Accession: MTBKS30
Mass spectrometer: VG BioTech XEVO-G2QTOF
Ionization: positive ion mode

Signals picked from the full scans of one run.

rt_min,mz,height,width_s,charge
6.75,156.987,1.1e2,2,-
6.76,102.034,1.3e2,2,-
6.76,186.956,1.8e2,18,-
6.76,558.251,1.6e2,3,-
6.76,139.985,1.4e2,2,-
6.76,139.110,1.3e2,2,-
6.77,509.188,3.6e2,2,1
6.77,586.279,1.7e2,2,-
6.77,355.103,1.2e2,3,-
6.77,190.956,1.2e2,2,-
6.78,147.930,1.7e2,5,-
6.78,199.989,1.3e2,3,-
6.78,558.264,1.8e2,2,-
6.79,209.156,1.3e2,2,-
6.79,110.021,4.1e2,1,-
6.79,184.983,3.6e2,1,-
6.79,163.039,3.5e2,2,-
6.79,171.148,1.5e2,4,-
6.79,293.212,1.4e2,3,-
6.79,922.426,3.4e2,2,1
6.79,148.062,1.3e2,4,-
6.80,128.949,1.6e2,2,-
6.80,183.137,1.4e2,5,-
6.80,510.187,2.6e2,1,-
6.80,922.445,2.3e2,3,-
6.80,156.990,1.3e2,1,-
6.81,171.137,1.9e2,1,-
6.82,139.987,2.1e2,2,-
6.82,131.533,1.5e2,6,-
6.82,171.992,1.4e2,2,-
6.82,149.928,1.9e2,2,-
6.82,449.106,2.3e2,2,-
6.83,90.506,2.8e2,2,-
6.83,158.002,1.4e2,4,-
6.83,109.100,1.2e2,6,-
6.83,493.183,1.1e2,5,-
6.83,586.230,2.6e2,4,1
6.83,112.519,1.4e2,6,-
6.83,565.204,3.3e2,4,-
6.84,519.209,4.0e2,4,-
6.84,155.107,2.0e2,3,-
6.84,421.247,1.8e2,2,-
6.84,128.952,1.2e2,5,-
6.84,197.152,1.1e2,4,-
6.86,519.217,3.6e2,3,-
6.86,130.050,1.6e2,10,-
6.86,519.190,1.6e2,3,-
6.87,90.504,2.9e2,3,-
6.87,607.157,2.0e2,2,-
6.87,393.230,1.3e2,4,-
6.88,141.985,1.2e2,4,-
6.88,163.042,3.2e2,2,-
6.88,171.140,1.5e2,1,-
6.88,102.033,1.4e2,2,-
6.88,184.986,3.7e2,1,-
6.88,223.991,2.5e2,2,-
6.89,198.186,1.6e2,2,-
6.89,449.114,1.2e2,5,-
6.89,148.061,1.8e2,2,-
6.89,111.520,3.0e2,2,-
6.89,193.159,2.3e2,1,-
6.90,630.263,2.0e2,2,-
6.90,142.123,1.9e2,4,-
6.90,186.957,1.5e2,3,-
6.90,181.120,2.0e2,4,-
6.90,199.134,1.6e2,2,-
6.90,139.991,1.4e2,1,-
6.90,449.100,1.4e2,1,-
6.90,128.106,1.2e2,2,-
6.91,211.167,2.9e2,2,-
6.91,169.977,2.5e2,5,-
6.91,671.342,2.5e2,2,-
6.91,689.345,2.1e2,3,-
6.92,441.293,2.0e2,2,-
6.92,156.989,1.3e2,1,-
6.92,139.987,2.4e2,3,-
6.92,229.196,1.2e2,1,-
6.93,111.520,2.7e2,5,-
6.93,128.949,1.8e2,5,-
6.93,169.972,1.8e2,2,-
6.93,175.148,1.7e2,3,-
6.93,139.984,1.5e2,2,-
6.93,199.126,1.2e2,2,-
6.93,142.126,1.5e2,3,-
6.93,94.044,1.4e2,4,-
6.94,147.117,1.3e2,2,-
6.94,195.993,1.1e2,5,-
6.94,223.989,1.8e2,2,-
6.94,186.957,1.3e2,1,-
6.95,90.508,1.9e2,7,-
6.95,112.518,1.7e2,2,-
6.95,253.215,1.1e2,2,-
6.95,211.171,2.0e2,2,-
6.96,199.168,1.1e2,1,-
6.96,163.042,1.8e2,1,-
6.96,153.124,1.4e2,8,-
6.97,449.107,2.1e2,4,-
6.97,158.003,1.8e2,3,-
6.97,186.980,1.5e2,9,-
6.97,183.133,1.1e2,2,-
6.97,169.977,2.3e2,2,-
6.97,130.963,1.6e2,5,-
6.97,355.100,1.4e2,2,-
6.98,142.121,2.0e2,2,-
6.98,109.102,1.1e2,3,-
6.98,91.503,1.1e2,5,-
6.98,158.151,2.5e2,2,1
6.99,90.503,1.9e2,1,-
6.99,295.226,2.3e2,1,-
6.99,158.000,1.1e2,1,-
7.00,142.124,2.2e2,5,-
7.00,188.958,1.6e2,4,-
7.00,153.130,1.6e2,2,-
7.00,182.960,1.4e2,3,-
7.00,224.163,1.2e2,4,-
7.00,156.987,1.6e2,4,-
7.00,449.101,1.6e2,4,-
7.01,113.059,1.5e2,5,-
7.01,169.980,2.2e2,5,-
7.01,149.932,1.4e2,4,-
7.04,355.102,2.0e2,4,-
7.04,190.955,1.6e2,5,-
7.04,90.511,1.7e2,4,-
7.04,141.958,1.2e2,4,-
7.05,184.979,1.3e2,5,-
7.05,90.505,2.5e2,3,-
7.05,169.977,2.4e2,3,-
7.05,147.118,1.5e2,1,-
7.06,186.958,2.2e2,5,-
7.06,188.959,1.2e2,4,-
7.06,139.986,2.7e2,1,-
7.06,199.175,1.3e2,1,-
7.06,158.027,1.2e2,2,-
7.07,295.231,1.5e2,2,-
7.07,184.985,3.5e2,13,-
7.07,113.017,1.9e2,1,-
7.07,214.085,1.8e2,3,-
7.07,239.168,1.1e2,2,-
7.08,211.171,1.3e2,2,-
7.08,156.988,1.6e2,2,-
7.08,223.991,1.5e2,2,-
7.08,154.989,1.3e2,2,-
7.08,94.045,1.2e2,2,-
7.08,130.053,1.1e2,3,-
7.09,90.505,3.1e2,2,-
7.09,185.153,1.3e2,1,-
7.09,253.217,1.5e2,6,-
7.09,111.523,2.3e2,3,-
7.09,224.163,1.1e2,2,-
7.10,128.949,1.7e2,3,-
7.10,130.965,1.6e2,2,-
7.10,113.060,1.5e2,3,-
7.10,171.151,1.3e2,4,-
7.10,147.077,1.3e2,3,-
7.10,153.128,1.2e2,4,-
7.11,110.018,2.7e2,1,-
7.11,163.038,2.9e2,3,-
7.11,91.507,1.1e2,4,-
7.12,184.988,2.6e2,3,-
7.12,148.059,1.9e2,2,-
7.12,182.962,1.7e2,3,-
7.12,211.166,1.2e2,2,-
7.12,130.049,1.2e2,4,-
7.13,190.957,1.4e2,2,-
7.13,281.079,1.2e2,3,-
7.13,293.215,1.2e2,3,-
7.13,186.956,1.7e2,3,-
7.14,110.020,4.1e2,2,-
7.14,94.045,1.5e2,2,-
7.15,199.164,1.6e2,2,-
7.15,223.992,1.4e2,2,-
7.15,130.968,2.3e2,2,-
7.15,102.035,2.0e2,1,-
7.15,149.135,1.1e2,2,-
7.16,199.169,2.2e2,13,-
7.16,355.098,1.5e2,1,-
7.16,130.052,1.4e2,2,-
7.16,128.952,1.4e2,1,-
7.17,589.204,1.3e2,2,-
7.17,183.140,1.2e2,7,-
7.17,253.216,1.2e2,2,-
7.17,449.113,1.7e2,1,-
7.18,111.518,2.2e2,1,-
7.19,188.959,1.7e2,2,-
7.19,167.141,2.3e2,2,-
7.21,171.147,1.3e2,3,-
7.21,165.986,1.3e2,3,-
7.22,130.047,1.5e2,4,-
7.22,171.998,1.3e2,3,-
7.23,128.951,2.2e2,1,-
7.23,113.017,2.2e2,6,-
7.23,295.226,1.4e2,5,-
7.23,112.521,1.3e2,1,-
7.23,185.148,1.3e2,3,-
7.23,449.105,2.6e2,1,-
7.23,186.981,1.9e2,3,-
7.23,188.961,1.2e2,2,-
7.24,156.991,1.5e2,2,-
7.24,467.252,1.1e2,2,-
7.24,185.154,1.8e2,4,-
7.24,182.961,1.2e2,5,-
7.24,184.984,3.3e2,8,-
7.25,141.984,1.2e2,1,-
7.25,111.521,3.1e2,3,-
7.25,186.957,1.7e2,3,-
7.25,153.127,1.5e2,3,-
7.25,343.301,1.3e2,2,-
7.25,140.993,1.2e2,2,-
7.26,149.932,1.7e2,4,-
7.26,169.974,1.5e2,1,-
7.26,167.146,1.4e2,3,-
7.26,128.107,1.2e2,3,-
7.26,169.979,2.2e2,7,-
7.26,91.503,1.4e2,1,-
7.26,130.051,1.2e2,2,-
7.26,213.184,1.1e2,2,-
7.27,142.124,2.3e2,4,-
7.27,112.519,2.1e2,6,-
7.28,110.021,2.3e2,1,-
7.28,147.932,1.9e2,2,-
7.28,163.039,3.4e2,2,-
7.28,186.979,1.4e2,4,-
7.29,158.003,1.8e2,6,-
7.29,130.964,1.9e2,2,-
7.30,91.502,1.5e2,1,-
7.30,130.048,1.2e2,2,-
7.30,251.140,1.5e2,3,-
7.30,237.187,1.3e2,2,-
7.31,228.268,1.7e2,1,-
7.31,169.976,1.4e2,1,-
7.31,213.182,1.2e2,2,-
7.32,499.232,2.0e2,4,-
7.32,199.166,1.5e2,2,-
7.32,269.214,1.6e2,1,-
7.32,293.211,1.5e2,3,-
7.32,153.125,1.5e2,2,-
7.32,171.991,1.1e2,2,-
7.32,102.033,2.1e2,2,-
7.32,169.978,2.0e2,3,-
7.32,499.244,1.9e2,1,-
7.33,163.041,2.7e2,3,-
7.33,130.968,1.4e2,1,-
7.33,251.204,1.3e2,2,-
7.34,153.129,1.7e2,6,-
7.34,140.997,1.6e2,2,-
7.34,182.964,1.4e2,5,-
7.34,171.146,1.6e2,2,-
7.34,190.960,1.4e2,3,-
7.34,295.226,1.3e2,4,-
7.34,128.108,1.5e2,2,-
7.34,355.110,1.2e2,4,-
7.35,223.993,1.8e2,2,-
7.35,130.052,1.6e2,4,-
7.35,130.963,1.2e2,4,-
7.35,141.983,1.2e2,5,-
7.36,355.099,1.4e2,5,-
7.36,131.532,1.2e2,4,-
7.36,130.048,1.1e2,4,-
7.36,199.168,1.4e2,3,-
7.39,186.982,1.7e2,6,-
7.39,158.004,1.3e2,4,-
7.39,111.984,1.2e2,3,-
7.39,449.116,2.5e2,5,-
7.39,128.107,1.6e2,4,-
7.40,449.104,2.0e2,3,-
7.40,110.018,2.5e2,1,-
7.40,128.950,2.4e2,2,-
7.40,156.993,2.0e2,1,-
7.40,94.045,1.3e2,1,-
7.40,139.988,3.8e2,1,-
7.40,251.207,1.3e2,2,-
7.41,90.505,3.1e2,1,-
7.41,153.130,1.4e2,1,-
7.41,186.979,1.6e2,3,-
7.41,149.929,1.5e2,6,-
7.41,269.214,1.2e2,6,-
7.42,169.976,2.4e2,1,-
7.42,112.520,2.0e2,1,-
7.42,99.079,1.1e2,2,-
7.43,111.521,2.5e2,2,-
7.44,130.967,1.4e2,3,-
7.45,223.989,2.0e2,2,-
7.45,184.992,1.1e2,3,-
7.46,178.056,2.0e2,3,-
7.46,186.957,1.5e2,8,-
7.47,150.028,1.6e2,3,-
7.47,102.034,1.4e2,2,-
7.47,156.992,1.1e2,4,-
7.47,171.993,1.4e2,3,-
7.48,112.520,2.1e2,2,-
7.48,158.001,1.7e2,4,-
7.48,140.992,1.4e2,4,-
7.48,182.960,1.3e2,5,-
7.49,142.122,2.5e2,6,-
7.49,111.522,2.5e2,6,-
7.49,148.063,1.4e2,1,-
7.49,213.184,1.3e2,1,-
7.49,126.971,1.2e2,1,-
7.49,387.185,1.5e2,2,-
7.49,94.046,1.3e2,7,-
7.49,190.952,1.2e2,6,-
7.50,163.042,2.9e2,1,-
7.50,449.110,1.7e2,5,-
7.51,251.201,2.1e2,2,-
7.51,171.141,1.3e2,1,-
7.51,139.983,1.1e2,2,-
7.51,171.151,1.6e2,1,-
7.51,171.134,1.4e2,1,-
7.51,185.153,1.4e2,3,-
7.52,111.519,2.6e2,3,-
7.52,163.034,2.1e2,4,-
7.52,130.967,2.0e2,3,-
7.52,91.503,1.8e2,3,-
7.52,199.169,1.4e2,3,-
7.53,223.987,1.4e2,4,-
7.53,253.216,1.1e2,4,-
7.55,163.039,3.2e2,15,-
7.55,184.988,3.0e2,5,-
7.55,153.128,2.7e2,3,-
7.55,355.097,1.5e2,3,-
7.55,169.979,1.4e2,3,-
7.56,251.197,1.9e2,5,-
7.56,94.043,1.5e2,5,-
7.56,130.049,2.1e2,5,-
7.56,190.955,1.6e2,1,-
7.56,154.989,1.6e2,3,-
7.57,186.981,1.8e2,5,-
7.57,195.997,1.4e2,2,-
7.58,130.965,1.6e2,2,-
7.58,148.059,1.1e2,1,-
7.58,139.989,2.5e2,5,-
7.58,141.981,2.0e2,1,-
7.58,153.124,1.6e2,1,-
7.58,223.991,1.3e2,2,-
7.59,199.169,1.8e2,4,-
7.59,156.992,1.4e2,1,-
7.59,185.158,1.2e2,3,-
7.60,128.951,1.6e2,4,-
7.60,113.015,1.6e2,4,-
7.62,169.976,2.3e2,3,-
7.62,224.166,1.6e2,3,-
7.62,139.987,2.4e2,7,-
7.62,188.958,2.1e2,2,-
7.62,210.064,1.4e2,3,-
7.63,186.985,1.6e2,2,-
7.63,147.932,1.5e2,10,-
7.63,89.506,1.2e2,2,-
7.63,165.982,1.2e2,1,-
7.63,102.034,2.1e2,1,-
7.63,186.979,1.6e2,1,-
7.64,269.210,2.1e2,10,-
7.64,171.152,1.6e2,2,-
7.64,188.955,1.3e2,1,-
7.64,295.226,1.3e2,4,-
7.65,186.956,1.5e2,7,-
7.65,142.126,1.8e2,1,-
7.65,149.931,1.7e2,2,-
7.65,355.096,1.3e2,2,-
7.66,184.986,3.7e2,1,-
7.66,163.037,2.2e2,1,-
7.67,90.506,3.4e2,5,-
7.67,185.153,1.9e2,3,-
7.67,179.108,1.3e2,2,-
7.67,113.019,3.0e2,1,-
7.67,131.534,1.4e2,1,-
7.67,182.987,2.5e2,3,-
7.67,186.982,1.8e2,6,-
7.67,199.167,1.6e2,2,-
7.67,213.189,1.5e2,1,-
7.68,112.518,2.1e2,2,-
7.68,182.964,1.3e2,7,-
7.68,90.501,1.3e2,2,-
7.69,305.578,1.7e2,3,-
7.69,529.227,1.5e2,5,-
7.69,153.129,1.4e2,3,-
7.69,148.062,1.2e2,5,-
7.70,355.101,1.8e2,7,-
7.73,172.170,3.3e2,5,-
7.73,345.598,2.2e2,7,-
7.73,1059.325,1.6e2,4,-
7.73,580.187,1.4e2,4,-
7.74,552.236,2.8e2,6,-
7.74,1038.411,2.2e2,5,-
7.74,346.598,1.9e2,4,-
7.74,559.668,1.2e2,5,-
7.75,158.963,3.6e2,6,-
7.75,324.090,3.3e2,4,-
7.76,316.103,3.7e2,5,2
7.76,156.990,1.7e2,4,-
7.76,556.245,1.1e2,6,-
7.77,556.266,1.4e2,6,-
7.77,139.988,2.7e2,6,-
7.77,225.181,1.8e2,3,-
7.77,169.979,1.4e2,8,-
7.78,184.986,4.0e2,9,-
7.78,210.184,1.1e2,1,-
7.79,113.016,2.0e2,1,-
7.80,281.245,2.0e2,2,-
7.80,130.051,1.7e2,7,-
7.80,169.975,1.6e2,2,-
